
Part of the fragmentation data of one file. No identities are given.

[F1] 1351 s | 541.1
(125.0 10)
(229.0 5)
(239.1 4)
(269.0 3)
(309.0 36)
(311.1 7)
(341.0 9)
(342.0 2)
(345.1 8)
(347.1 4)
(371.1 41)
(372.1 13)
(373.1 4)
(389.1 3)
(390.1 4)
(391.1 3)
(415.1 42)
(416.1 14)
(417.1 4)
(431.1 5)
(435.1 11)
(436.1 4)
(498.1 4)
(541.1 100)
